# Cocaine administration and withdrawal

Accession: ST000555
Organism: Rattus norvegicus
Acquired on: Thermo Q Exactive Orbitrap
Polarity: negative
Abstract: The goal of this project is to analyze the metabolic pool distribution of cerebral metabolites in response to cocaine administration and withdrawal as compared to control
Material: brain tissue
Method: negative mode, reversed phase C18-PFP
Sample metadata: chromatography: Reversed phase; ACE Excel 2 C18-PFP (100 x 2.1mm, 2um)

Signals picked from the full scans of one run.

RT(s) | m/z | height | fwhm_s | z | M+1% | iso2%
37 | 745.0 | 5.8e4 | 2 | 1 | 62 | -
37 | 132.0 | 5.7e4 | 2 | - | - | -
37 | 885.9 | 5.5e4 | 1 | 1 | 42 | -
37 | 333.1 | 1.7e6 | 2 | 1 | 10 | 4
37 | 146.0 | 9.3e5 | 2 | - | - | -
37 | 244.0 | 7.3e5 | 2 | - | - | -
37 | 323.0 | 1.7e5 | 2 | - | - | -
37 | 469.9 | 1.6e5 | 2 | 1 | 15 | -
37 | 464.0 | 1.2e5 | 2 | - | - | -
37 | 426.9 | 1.1e5 | 2 | - | - | -
37 | 329.0 | 9.3e4 | 2 | - | - | -
37 | 652.9 | 9.3e4 | 2 | 1 | 21 | -
37 | 604.8 | 7.7e4 | 2 | - | - | -
37 | 793.8 | 7.3e4 | 2 | - | - | -
37 | 646.9 | 5.6e4 | 2 | 1 | 24 | -
37 | 287.0 | 5.6e4 | 2 | - | - | -
37 | 656.8 | 5.2e4 | 2 | - | - | -
37 | 971.0 | 5.1e4 | 2 | - | - | -
37 | 788.0 | 4.9e4 | 2 | - | - | -
37 | 604.1 | 4.6e4 | 2 | - | - | -
37 | 128.1 | 4.5e4 | 2 | - | - | -
38 | 218.0 | 3.0e5 | 2 | 1 | 11 | -
38 | 165.0 | 2.7e5 | 2 | - | - | -
38 | 220.0 | 1.2e5 | 2 | - | - | -
38 | 358.9 | 1.1e5 | 2 | - | - | -
38 | 542.0 | 6.9e4 | 3 | - | - | -
38 | 547.9 | 6.5e4 | 2 | 1 | 28 | -
38 | 565.0 | 6.1e4 | 2 | 1 | 35 | -
38 | 506.0 | 6.0e4 | 2 | - | - | -
38 | 364.8 | 5.5e4 | 2 | - | - | -
38 | 835.9 | 5.5e4 | 2 | 1 | 46 | -
38 | 154.0 | 5.1e4 | 2 | - | - | -
38 | 302.2 | 4.9e4 | 4 | - | - | -
38 | 195.0 | 8.4e5 | 2 | 1 | 9 | 2
38 | 135.1 | 1.4e5 | 2 | - | - | -
39 | 131.1 | 6.7e4 | 4 | - | - | -
39 | 223.9 | 5.1e4 | 3 | - | - | -
39 | 124.0 | 5.3e5 | 4 | 1 | 7 | -
39 | 245.0 | 1.4e5 | 3 | 1 | 23 | 17
39 | 104.0 | 1.1e5 | 2 | - | - | -
